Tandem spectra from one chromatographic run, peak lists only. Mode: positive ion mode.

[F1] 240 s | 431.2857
masses = [107.086,129.104,149.017,178.994,203.960,218.119,227.125,227.164,228.129,249.088,261.109,294.169,303.112,357.147,411.234,415.138,415.249,428.193]
heights = [72,85,62,78,69,78,999,85,261,75,88,62,75,69,62,62,69,69]

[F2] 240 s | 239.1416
masses = [105.033,106.038,163.076,164.079,237.110]
heights = [437,52,999,141,34]

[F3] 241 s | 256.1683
masses = [82.024,105.033,106.036,162.836,163.075,164.077,215.027,239.126]
heights = [32,242,32,33,999,152,30,41]

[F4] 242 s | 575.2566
masses = [180.959,195.056,196.004,211.118,214.931,219.134,261.108,262.112,337.104,338.110,345.155,359.077,365.126,371.238,408.268,521.320,539.312,541.297]
heights = [73,67,79,73,63,76,339,92,999,219,70,63,57,73,60,44,67,76]

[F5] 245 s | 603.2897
masses = [127.103,177.049,182.095,253.162,261.110,262.115,285.105,324.659,333.202,339.115,343.874,347.038,361.239,362.999,363.184,364.671,365.135,366.140,367.195,416.232,429.206,543.232,553.330,588.276]
heights = [61,67,77,64,212,61,71,67,64,50,84,77,64,81,44,67,999,259,71,77,74,71,64,67]

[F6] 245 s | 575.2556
masses = [146.094,151.109,183.035,246.868,261.109,262.109,301.122,329.105,336.223,337.105,338.114,339.108,348.079,358.083,365.143,399.208,403.242,431.652,432.206,515.189]
heights = [88,68,64,64,501,61,71,75,64,999,112,125,78,78,51,81,75,71,88,58]

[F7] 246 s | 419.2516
masses = [97.101,107.085,111.077,121.067,125.098,134.071,151.040,157.086,163.070,171.105,173.117,177.090,181.053,185.115,189.112,191.077,213.112,214.114,221.894,227.127,228.130,231.123,233.127,245.139,261.110,293.208,351.131,365.188,369.233,375.202,383.207,384.275,401.216,402.218,403.216,417.156]
heights = [61,47,52,61,55,61,58,58,63,47,77,74,52,80,47,72,374,47,52,545,113,234,63,460,165,52,61,55,63,61,443,63,999,132,72,72]

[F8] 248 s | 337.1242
masses = [119.049,174.138,175.087,222.033,231.100,251.025,296.044,335.176,335.223,335.273]
heights = [469,490,530,428,469,408,448,612,999,408]

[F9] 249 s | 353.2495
masses = [91.053,137.096,155.082,166.996,182.968,204.049,205.149,222.096,233.157,244.133,272.143,281.134,296.041,301.215,310.712,333.233,334.287,351.189,351.218]
heights = [510,388,408,388,388,469,428,448,388,510,388,469,326,428,530,367,469,693,999]

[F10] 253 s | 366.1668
masses = [113.095,115.057,197.128,225.050,243.106,249.148,285.142,288.158,293.213,330.174,354.126]
heights = [874,791,999,874,791,791,833,999,958,916,833]

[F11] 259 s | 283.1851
masses = [95.086,104.056,107.049,107.088,108.052,110.061,119.051,133.065,135.067,147.080,148.091,151.075,155.138,157.066,163.073,163.128,169.937,187.111,189.126,190.131,209.121,211.977,212.072,219.175,223.140,225.112,243.224,264.211,265.238,267.077,281.217]
heights = [52,61,999,66,267,66,58,94,66,72,58,52,61,74,102,52,58,47,179,160,58,58,61,66,52,52,58,55,55,83,52]

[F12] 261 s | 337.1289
masses = [128.984,193.076,211.087,235.092,293.893,314.052,335.178]
heights = [541,416,999,395,395,291,437]

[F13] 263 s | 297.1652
masses = [103.073,107.049,108.053,113.966,133.063,149.984,201.184,215.079,239.234,257.247,258.078,258.252,275.264,276.085,295.156]
heights = [42,999,189,30,149,32,30,32,37,173,34,46,72,30,45]

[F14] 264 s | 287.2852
masses = [108.045,109.101,112.087,117.094,131.986,141.960,145.101,177.147,187.163,195.076,196.021,200.078,215.009,226.218,227.221,228.208,237.105,240.237,243.230,244.143,253.182,267.067,270.244,271.256,285.283]
heights = [87,75,87,66,81,59,62,59,69,69,69,62,84,999,137,87,59,66,62,69,47,62,278,62,100]

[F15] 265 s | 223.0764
masses = [110.096,121.031,133.015,141.960,145.125,155.017,155.967,169.036,171.014,179.055,180.982,182.991,190.998,193.003,195.123,196.971,207.031,207.136,208.032,209.019,210.010,214.986,221.009]
heights = [175,183,375,150,166,158,166,166,183,166,117,125,183,150,158,158,999,183,383,258,175,175,166]

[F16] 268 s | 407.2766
masses = [114.923,121.040,137.094,139.052,142.081,143.070,156.088,165.125,173.926,183.105,215.135,217.146,229.142,240.238,270.107,287.109,307.169,327.071,328.190,337.110,353.228,363.203,365.229,371.239,374.199,383.235,392.271,393.288,404.217,405.197,405.258]
heights = [559,380,579,999,380,460,380,400,440,380,380,540,300,440,460,380,380,380,420,400,380,380,400,919,380,500,420,520,500,579,500]

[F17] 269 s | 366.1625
masses = [109.066,153.090,214.127,308.100,327.110,331.190,339.216,351.243,364.178]
heights = [999,791,915,999,999,791,832,832,832]

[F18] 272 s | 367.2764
masses = [136.081,163.108,168.056,209.124,243.026,243.097,307.078,329.127,331.182,348.250,349.247,350.268,351.246,365.138,365.190]
heights = [60,63,60,63,63,60,60,60,60,66,47,69,66,999,110]

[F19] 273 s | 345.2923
masses = [105.031,123.048,137.134,146.079,154.100,155.112,163.076,164.080,169.088,188.010,205.084,221.063,221.172,226.217,227.220,228.223,231.146,236.139,240.235,245.113,295.237,311.224,312.224,343.233]
heights = [62,36,39,34,45,45,278,110,36,34,36,36,34,999,116,77,37,39,39,36,41,36,36,46]

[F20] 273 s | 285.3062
masses = [103.074,121.099,131.108,136.009,136.130,153.124,163.106,167.145,171.145,177.163,201.190,211.979,216.022,226.217,240.234,241.239,247.096,275.129]
heights = [78,86,90,94,90,74,82,74,94,86,74,82,90,63,999,157,94,110]

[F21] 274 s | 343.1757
masses = [105.032,149.056,163.072,164.086,165.164,172.132,223.123,226.214,238.218,240.233,241.238,288.205,310.866,311.140]
heights = [176,72,513,98,65,65,78,287,72,999,157,62,72,88]

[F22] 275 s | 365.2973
masses = [107.083,126.050,147.120,163.072,209.115,225.125,240.232,243.101,249.107,260.121,262.214,263.213,293.171,295.203,307.273,320.150,359.122]
heights = [377,999,377,377,434,358,377,377,377,358,830,547,358,396,754,434,358]

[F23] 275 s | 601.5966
masses = [95.083,105.068,109.099,123.023,157.101,177.115,183.176,188.105,201.114,240.232,241.238,242.240,243.143,261.717,265.160,281.007,301.286,302.289,315.041,337.116,343.285,362.128,363.203,365.140,365.280,390.968,423.197,425.118,447.256,474.154,545.343,549.292,561.549]
heights = [52,46,42,40,40,40,36,42,44,876,77,77,40,42,44,61,999,500,46,34,40,46,50,65,84,46,44,40,44,52,42,40,40]

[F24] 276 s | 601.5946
masses = [102.066,109.099,115.008,139.073,143.006,168.107,185.115,198.114,199.109,213.107,240.232,241.236,241.741,245.122,251.154,261.103,274.170,301.284,302.284,303.292,307.273,323.846,343.298,360.171,362.256,365.132,365.280,380.112,382.263,529.662,599.346]
heights = [47,48,36,36,34,43,34,34,34,36,583,72,38,36,41,30,34,999,380,34,38,34,34,36,38,74,74,41,38,43,39]

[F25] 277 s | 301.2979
masses = [240.232,241.234]
heights = [999,212]

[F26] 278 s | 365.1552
masses = [109.097,128.087,140.078,163.075,183.033,196.182,221.154,231.016,243.099,260.900,262.210,266.142,271.229,281.021,297.075,319.311,349.222,363.179,363.213]
heights = [689,723,655,689,655,723,758,827,620,792,551,827,723,861,689,827,999,792,792]

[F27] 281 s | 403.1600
masses = [99.044,121.042,131.047,149.061,163.076,168.009,171.139,183.028,184.054,189.124,191.114,198.994,202.026,206.090,211.023,213.084,213.111,215.181,217.043,231.070,284.078,297.034,301.068,311.045,312.063,313.075,316.093,325.203,335.018,357.064,357.884,359.081,365.132,369.233,373.096,388.115]
heights = [540,380,400,420,460,380,400,619,400,460,460,380,440,420,460,480,500,440,440,559,380,400,420,520,460,500,460,380,420,420,380,420,420,440,580,999]

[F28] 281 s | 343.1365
masses = [91.050,105.034,106.036,118.047,152.007,153.019,154.021,163.076,164.080,189.162,195.028,210.059,211.025,213.162,215.958,220.109,225.044,226.213,232.120,238.064,240.230,241.238,242.066,242.229,248.950,257.079,266.048,269.075,270.048,282.089,285.075,293.205,313.070,328.093,329.100,333.731]
heights = [118,481,112,118,118,112,182,678,128,112,171,123,112,128,107,107,107,160,107,118,999,230,112,118,118,112,107,112,133,139,321,107,182,240,128,107]

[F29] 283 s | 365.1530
masses = [111.081,259.137,327.149,351.123,362.188,363.213,363.246]
heights = [589,512,589,640,538,333,999]

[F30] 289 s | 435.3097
masses = [121.041,122.037,125.096,125.134,139.049,140.056,149.029,150.101,153.095,176.080,177.163,212.043,227.131,265.001,275.152,291.154,295.022,299.066,314.085,315.676,329.101,339.047,341.035,349.200,355.031,365.864,387.075,397.200,399.327,405.100,417.278,418.169,419.304,431.908,433.151,433.250]
heights = [106,93,88,88,177,84,88,97,102,102,84,102,177,93,102,88,119,88,84,84,102,133,84,88,88,84,124,111,106,88,111,111,97,88,999,128]

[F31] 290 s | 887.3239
masses = [99.048,141.066,148.084,226.939,239.182,250.109,261.116,265.140,291.050,353.138,397.097,418.226,425.084,426.090,442.107,455.130,456.134,457.250,495.286,706.582]
heights = [90,73,90,66,66,66,70,84,70,70,73,70,310,104,101,999,188,70,66,70]

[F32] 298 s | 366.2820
masses = [110.069,121.980,157.081,162.005,205.083,209.990,217.075,219.139,326.186,329.173,329.249,348.247,349.254]
heights = [511,555,488,422,422,444,555,466,488,488,533,999,932]

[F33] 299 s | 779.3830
masses = [147.062,147.086,274.161,303.120,333.172,365.135,421.449,437.192,438.195,439.204,455.212,481.255,553.713,574.642,575.800,598.120,668.319,727.199,746.362,776.376]
heights = [80,92,160,92,144,168,92,999,268,132,80,100,80,80,104,88,76,96,80,76]

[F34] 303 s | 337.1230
masses = [129.072,143.089,257.093,271.137,287.170,287.220,293.999,297.095,335.217]
heights = [536,634,487,463,609,463,536,463,999]

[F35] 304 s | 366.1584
masses = [122.106,163.078,183.140,243.096,329.206,345.236,345.380,346.112,348.262,363.207]
heights = [605,605,757,999,666,636,666,666,515,515]

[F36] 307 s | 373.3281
masses = [107.965,120.071,157.121,173.030,207.201,208.919,236.102,238.104,254.248,255.019,255.252,256.829,273.220,284.021,293.195,327.320,358.218,360.382,362.177]
heights = [39,57,45,37,49,45,37,39,999,47,165,39,41,37,41,45,33,47,51]

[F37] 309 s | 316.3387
masses = [105.033,106.086,111.116,126.094,149.060,150.069,158.995,162.132,167.072,197.113,239.087,245.156,245.220,276.212,279.235,283.121,299.265,314.092]
heights = [447,149,164,149,999,142,149,157,164,142,157,142,112,142,157,149,171,164]

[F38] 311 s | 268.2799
masses = [95.082,105.071,109.101,119.084,123.114,135.081,148.043,153.065,156.044,160.047,161.065,169.051,177.002,178.055,181.069,192.085,201.015,203.020,205.069,205.098,209.118,214.073,227.086,236.089,243.100,245.215,254.099,255.101,259.903]
heights = [194,176,194,259,213,684,185,176,268,435,204,675,222,768,185,231,176,166,185,185,185,241,426,999,231,241,444,204,185]

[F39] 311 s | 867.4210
masses = [119.090,133.103,437.192,438.199,451.326,453.166,454.169,455.170,455.282,456.190,459.251]
heights = [32,35,57,45,34,999,219,122,36,31,39]

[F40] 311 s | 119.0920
masses = [91.054,92.059,102.048,103.052,104.060,108.964,115.055,117.072]
heights = [666,694,638,999,915,915,555,638]

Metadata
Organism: Homo sapiens
Acquired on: maXis
Preparation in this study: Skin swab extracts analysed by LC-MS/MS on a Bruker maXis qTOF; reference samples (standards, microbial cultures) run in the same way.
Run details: material: skin swab
Dataset: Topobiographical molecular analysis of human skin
